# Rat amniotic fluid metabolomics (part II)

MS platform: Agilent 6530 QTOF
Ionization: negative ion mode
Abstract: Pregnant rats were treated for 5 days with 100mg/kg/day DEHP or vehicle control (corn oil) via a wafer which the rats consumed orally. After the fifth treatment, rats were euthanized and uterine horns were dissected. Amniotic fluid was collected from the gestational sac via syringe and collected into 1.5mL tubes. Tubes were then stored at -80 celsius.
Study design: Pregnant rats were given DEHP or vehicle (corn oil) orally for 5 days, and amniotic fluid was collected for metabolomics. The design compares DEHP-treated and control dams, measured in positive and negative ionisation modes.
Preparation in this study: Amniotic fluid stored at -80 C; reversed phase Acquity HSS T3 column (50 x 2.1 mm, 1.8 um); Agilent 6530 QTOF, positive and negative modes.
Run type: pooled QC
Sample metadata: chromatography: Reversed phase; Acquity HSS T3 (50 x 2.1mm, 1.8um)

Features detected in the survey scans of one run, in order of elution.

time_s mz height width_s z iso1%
281 349.088 3.0e3 6 1 20
281 411.058 2.2e3 6 1 14
281 427.129 1.5e3 5 - -
281 339.058 1.3e3 6 - -
281 401.027 1.1e3 5 - -
281 316.970 1.0e3 13 - -
281 479.047 9.2e2 6 - -
282 343.071 4.1e3 6 1 20
282 225.048 1.3e3 10 - -
282 495.118 1.1e3 5 - -
282 241.069 2.7e3 12 1 15
282 433.146 1.7e3 5 - -
282 162.838 1.4e3 6 - -
282 263.031 9.5e2 8 - -
283 189.012 3.7e3 12 - -
283 85.066 1.2e3 7 - -
283 160.842 1.2e3 10 - -
283 417.074 9.8e2 6 - -
283 250.980 9.2e2 8 - -
283 255.001 1.3e3 13 - -
283 330.096 1.2e3 7 - -
283 309.118 1.0e3 7 - -
283 188.017 9.6e2 7 - -
283 256.953 9.3e2 15 - -
284 265.030 4.3e3 12 - -
286 130.960 1.1e3 6 - -
286 214.033 9.1e2 16 - -
287 246.038 1.2e3 8 - -
287 248.976 1.8e3 5 - -
289 215.033 1.2e3 7 - -
291 188.035 2.2e3 11 - -
294 121.029 1.3e3 5 - -
294 235.924 1.0e3 11 - -
294 255.232 9.2e2 70 - -
295 161.045 1.5e3 139 - -
295 233.121 1.1e3 8 - -
297 215.032 1.4e3 79 - -
298 157.012 1.8e3 31 - -
298 300.107 1.2e3 8 - -
299 300.104 1.3e3 5 - -
299 303.108 1.2e3 5 - -
300 378.917 9.4e2 19 - -
301 315.097 3.1e3 11 1 19
301 197.031 1.4e3 5 - -
303 230.103 3.0e3 6 - -
304 178.976 1.6e3 42 - -
306 232.915 1.5e3 34 - -
308 257.070 1.1e3 4 - -
309 191.021 1.4e3 16 - -
311 304.914 1.4e3 72 - -
313 261.103 4.2e3 4 - -
313 259.108 9.8e2 6 - -
314 256.965 1.8e3 9 - -
314 222.014 1.3e3 5 - -
315 196.998 3.3e3 8 - -
316 271.050 1.0e3 5 - -
316 359.034 1.4e3 6 - -
317 334.983 2.6e3 9 1 15
317 283.264 1.0e3 35 - -
317 273.013 2.6e3 10 - -
317 249.051 2.3e3 11 - -
318 195.998 1.1e3 9 - -
318 402.971 9.4e2 10 - -
318 347.115 9.3e2 7 - -
321 202.072 1.0e3 19 - -
322 248.961 2.0e3 98 - -
322 255.232 9.8e2 74 - -
324 235.925 1.1e3 35 - -
324 242.013 1.2e3 5 - -
324 256.958 1.0e3 5 - -
325 249.035 9.7e2 4 - -
327 248.113 1.2e3 12 - -
328 199.057 1.4e3 6 - -
329 238.931 9.5e2 30 - -
329 130.963 1.1e3 49 - -
329 363.141 9.4e2 7 - -
330 191.020 1.2e3 52 - -
330 448.947 1.2e3 5 - -
330 378.915 9.2e2 7 - -
331 280.966 1.9e3 7 - -
331 197.024 9.6e2 3 - -
335 192.066 5.0e3 6 1 15
335 260.053 9.2e2 7 - -
336 235.926 9.2e2 14 - -
337 151.040 1.7e3 7 - -
338 479.114 1.4e3 5 - -
338 190.928 1.2e3 35 - -
342 130.087 1.5e3 56 - -
343 956.975 1.1e3 87 - -
343 120.039 1.0e3 4 - -
346 188.092 3.9e3 9 - -
346 332.125 2.2e3 10 1 22
349 207.050 1.0e3 10 - -
349 136.864 9.7e2 18 - -
350 235.924 9.6e2 8 - -
351 300.902 1.0e3 52 - -
352 197.025 1.1e3 17 - -
354 213.981 9.9e2 7 - -
355 207.050 1.4e3 22 - -
355 336.073 1.2e3 6 - -
355 305.078 1.1e3 5 - -
358 197.023 1.5e3 12 - -
364 235.926 1.1e3 19 - -
366 191.022 1.4e3 11 - -
367 199.058 3.2e3 9 - -
367 189.029 1.5e3 9 - -
368 197.025 1.1e3 4 - -
368 92.928 1.0e3 13 - -
375 279.057 1.3e3 7 - -
375 372.901 1.1e3 32 - -
375 197.023 1.4e3 31 - -
376 311.068 1.7e3 8 - -
377 158.082 2.1e3 9 - -
378 215.032 1.1e3 31 - -
380 199.057 2.6e3 10 - -
381 429.117 2.3e3 6 - -
381 397.106 1.9e3 6 1 30
381 419.087 9.1e2 6 - -
382 189.030 1.3e3 10 - -
385 178.975 1.7e3 66 - -
386 317.075 1.7e3 6 - -
387 235.925 1.0e3 19 - -
391 338.086 1.3e3 8 - -
391 338.090 1.2e3 7 - -
393 189.045 1.2e3 6 - -
394 152.979 9.1e2 67 - -
395 283.133 2.8e3 6 1 23
395 381.111 1.9e3 8 1 27
395 403.094 1.3e3 8 - -
396 413.121 3.3e3 8 1 26
397 956.973 1.4e3 14 - -
397 283.263 1.1e3 26 - -
399 283.083 2.2e3 6 - -
399 175.959 1.1e3 84 - -
399 256.954 9.1e2 42 - -
399 207.050 1.4e3 45 - -
399 241.119 9.8e2 8 - -
402 273.091 1.5e3 7 - -
402 191.021 9.1e2 26 - -
404 232.915 1.9e3 133 - -
405 164.928 4.6e3 223 - -
407 172.098 2.7e3 6 - -
408 136.863 9.1e2 50 - -
413 192.066 1.7e3 8 - -
417 230.955 9.7e2 65 - -
418 199.013 1.6e3 7 - -
418 138.019 1.5e3 6 - -
420 166.059 1.1e3 9 - -
420 268.065 1.1e3 11 - -
421 233.042 2.0e3 9 - -
422 191.019 9.2e2 7 - -
423 211.061 1.0e3 6 - -
425 248.961 2.0e3 46 - -
426 304.914 1.7e3 125 - -
427 235.925 1.4e3 37 - -
430 197.023 1.3e3 62 - -
431 130.965 1.2e3 6 - -
433 300.901 9.9e2 40 - -
435 199.019 9.1e2 4 - -
438 207.930 1.6e3 81 - -
440 238.931 9.7e2 90 - -
441 204.066 2.9e3 8 - -
442 363.137 1.0e3 3 - -
443 457.115 1.1e3 6 - -
444 403.094 1.7e3 6 - -
444 429.087 1.8e3 7 1 27
444 435.104 1.6e3 6 1 24
445 222.990 1.2e3 9 - -
445 248.963 1.6e3 5 - -
447 233.021 1.7e3 9 - -
448 255.232 9.2e2 85 - -
453 180.973 3.4e3 223 - -
453 300.902 1.0e3 27 - -
454 104.954 1.2e3 45 - -
456 559.156 3.3e3 4 1 29
456 157.011 1.4e3 50 - -
456 569.186 1.4e3 4 - -
457 421.136 1.6e3 4 1 37
457 375.131 1.2e3 4 - -
458 144.046 9.3e2 5 - -
458 146.044 9.3e2 6 - -
458 181.017 1.5e3 4 - -
460 374.222 4.6e3 9 1 21
461 130.963 1.5e3 135 - -
461 102.957 2.9e3 190 - -
462 197.021 1.1e3 3 - -
462 136.863 1.0e3 65 - -
462 274.070 1.3e3 5 - -
466 378.920 1.1e3 5 - -
467 378.918 1.1e3 107 - -
470 145.931 9.1e2 3 - -
471 256.954 1.1e3 14 - -
472 207.052 1.1e3 28 - -
472 197.024 1.3e3 23 - -
473 178.976 1.8e3 114 - -
474 196.025 3.4e3 6 - -
475 207.931 1.4e3 39 - -
476 377.135 9.2e2 5 - -
477 245.091 1.1e3 6 - -
479 190.928 1.2e3 74 - -
483 130.962 1.3e3 36 - -
484 132.867 2.1e3 294 - -
484 248.962 2.1e3 59 - -
487 269.009 4.6e3 6 1 12
488 269.011 4.3e3 11 1 13
488 258.981 2.0e3 7 - -
489 361.036 2.0e3 8 - -
489 330.980 9.2e2 9 - -
489 316.946 9.7e2 19 - -
489 260.977 9.3e2 6 - -
490 297.038 1.5e3 10 - -
491 205.012 3.2e3 12 1 12
491 391.138 1.7e3 5 - -
491 269.135 1.3e3 6 - -
492 194.983 2.0e3 12 - -
494 239.902 9.7e2 15 - -
495 232.915 2.0e3 22 - -
496 173.081 3.0e3 7 - -
496 161.046 1.2e3 18 - -
496 190.927 1.2e3 22 - -
498 372.901 9.4e2 42 - -
499 171.066 1.5e3 12 - -
499 300.902 9.7e2 32 - -
500 744.369 3.2e3 4 2 69
501 744.373 3.0e3 5 2 75
501 310.931 2.1e3 190 - -
502 166.924 1.7e3 187 - -
505 159.102 1.3e3 5 - -
506 175.959 9.8e2 21 - -
507 456.202 1.8e3 6 - -
507 482.112 2.3e3 4 1 20
507 488.226 2.1e3 6 1 20
507 533.053 1.4e3 4 - -
508 471.079 3.5e3 3 1 25
508 465.070 2.1e3 5 1 32
508 549.096 1.6e3 4 1 31
508 611.066 1.4e3 3 - -
508 849.228 1.4e3 3 1 42
508 773.216 1.4e3 9 - -
509 476.095 3.5e3 9 1 26
509 844.219 2.1e3 8 1 39
509 479.107 1.2e3 4 - -
509 774.215 1.1e3 3 - -
509 776.230 4.7e3 7 - -
509 441.122 2.0e3 9 - -
509 435.164 1.5e3 8 - -
510 569.146 2.9e3 6 1 32
510 744.242 1.4e3 6 2 81
510 791.199 1.2e3 6 - -
510 459.123 9.7e2 9 - -
510 505.977 2.4e3 4 1 29
510 445.060 2.2e3 5 1 38
510 443.106 1.8e3 6 - -
510 347.306 1.7e3 5 - -
510 547.164 1.4e3 6 1 28
510 490.053 9.2e2 8 - -
511 894.310 3.3e3 5 2 110
511 143.086 1.9e3 6 - -
511 755.248 1.5e3 4 - -
511 471.006 1.5e3 5 - -
511 565.988 1.1e3 6 - -
511 729.231 9.6e2 5 1 46
511 509.970 9.1e2 5 - -
511 283.134 2.2e3 7 - -
511 831.228 2.1e3 5 1 71
511 710.251 1.6e3 5 2 79
511 777.233 1.6e3 6 - -
511 221.134 1.4e3 5 - -
511 383.282 1.1e3 5 - -
512 779.241 1.2e3 7 - -
512 765.201 1.2e3 7 1 59
513 843.216 4.2e3 8 - -
513 771.216 2.6e3 9 1 54
513 465.065 2.4e3 5 - -
513 491.061 1.3e3 9 - -
513 479.112 1.1e3 4 - -
513 405.090 4.5e3 10 1 27
513 911.201 1.6e3 4 1 50
513 849.229 1.5e3 3 - -
513 187.098 9.1e2 6 - -
514 543.080 5.0e3 5 1 32
514 533.052 1.6e3 5 1 34
514 549.095 2.0e3 5 1 33
514 611.065 1.6e3 4 - -
515 471.079 3.5e3 5 1 24
515 539.068 1.1e3 4 - -
517 269.009 1.2e3 12 - -
518 190.926 1.0e3 6 - -
521 238.931 9.5e2 18 - -
523 145.087 9.5e2 9 - -
523 304.080 1.0e3 5 - -
524 178.975 1.8e3 17 - -
524 179.054 1.2e3 10 - -
524 215.033 1.1e3 17 - -
524 207.050 1.0e3 24 - -
524 197.022 1.0e3 15 - -
526 136.863 1.1e3 30 - -
527 359.125 2.0e3 5 - -
530 178.973 1.6e3 6 - -
531 130.963 1.3e3 37 - -
535 416.139 4.8e3 5 1 22
535 467.084 1.2e3 5 - -
535 717.288 3.9e3 3 1 55
535 545.095 2.7e3 5 1 31
535 785.275 2.2e3 3 1 40
535 484.126 1.4e3 6 - -
535 613.083 1.3e3 6 - -
535 348.318 1.2e3 5 - -
535 535.070 1.1e3 5 - -
536 473.096 3.1e3 5 1 24
536 551.111 1.4e3 5 1 32
536 393.159 1.1e3 5 - -
536 443.136 1.1e3 4 - -
536 681.070 9.9e2 5 - -
538 316.947 1.0e3 2 - -
539 304.912 1.8e3 7 - -
540 130.961 1.1e3 4 - -
541 255.233 9.7e2 16 - -
542 232.915 1.6e3 14 - -
543 179.056 9.6e2 7 - -
548 256.954 1.0e3 17 - -
549 283.264 1.1e3 46 - -
549 239.903 9.7e2 36 - -
549 197.022 1.1e3 31 - -
549 363.182 1.1e3 5 - -
552 179.054 9.4e2 8 - -
553 178.976 1.8e3 34 - -
555 355.057 1.2e3 6 - -
556 365.086 2.5e3 6 1 26
556 159.102 9.2e2 7 - -
557 427.055 9.9e2 5 - -
557 256.956 9.7e2 5 - -
557 191.019 9.2e2 19 - -
558 221.946 1.4e3 53 - -
559 378.917 1.2e3 62 - -
560 215.031 9.9e2 14 - -
561 157.011 1.1e3 104 - -
561 213.017 9.2e2 10 - -
562 130.962 1.5e3 29 - -
564 345.134 1.5e3 9 1 22
565 238.931 1.1e3 36 - -
567 230.955 9.4e2 29 - -
568 235.925 1.3e3 56 - -
569 967.002 4.3e3 3 1 24
569 120.038 1.0e3 5 - -
569 178.973 1.6e3 7 - -
569 956.976 1.5e3 4 - -
572 159.102 2.2e3 6 - -
573 417.119 3.7e3 5 1 24
577 256.955 9.1e2 33 - -
579 146.937 9.9e2 25 - -
581 238.931 1.0e3 75 - -
581 215.034 9.5e2 7 - -
583 130.961 1.4e3 25 - -
584 372.900 1.1e3 66 - -
584 110.976 9.8e2 46 - -
585 197.022 1.0e3 23 - -
587 221.946 1.4e3 16 - -
588 224.062 1.1e3 20 - -
589 207.051 1.0e3 31 - -
589 215.032 1.3e3 35 - -
591 310.931 2.4e3 205 - -
592 178.975 1.8e3 88 - -
593 230.955 1.4e3 54 - -
594 485.175 1.3e3 8 - -
594 493.205 1.1e3 8 - -
595 256.955 9.6e2 20 - -
596 483.178 1.8e3 7 1 24
596 235.925 1.2e3 23 - -
598 325.178 1.4e3 4 - -
598 335.205 1.2e3 4 - -
599 497.336 9.5e2 6 - -
601 248.961 1.9e3 143 - -
602 130.960 1.3e3 10 - -
603 140.986 4.7e3 661 - -
604 300.902 1.1e3 45 - -
605 224.061 9.1e2 6 - -
606 232.915 2.1e3 176 - -
607 145.087 1.7e3 6 - -
608 355.168 1.0e3 4 - -
609 160.842 1.0e3 43 - -
610 207.838 9.3e2 12 - -
611 256.954 1.0e3 11 - -
613 300.904 9.6e2 6 - -
616 235.925 1.5e3 36 - -
617 197.022 1.1e3 21 - -
618 207.931 1.8e3 142 - -
623 160.842 1.1e3 28 - -
623 261.134 1.1e3 5 - -
624 868.395 1.2e3 4 2 105
625 283.264 1.0e3 35 - -
627 207.050 1.1e3 17 - -
628 224.061 1.2e3 11 - -
630 372.901 1.1e3 42 - -
631 170.944 9.3e2 44 - -
634 190.928 1.6e3 122 - -
634 255.067 9.7e2 5 - -
635 130.960 1.3e3 20 - -
637 136.863 9.3e2 50 - -
639 300.902 1.1e3 30 - -
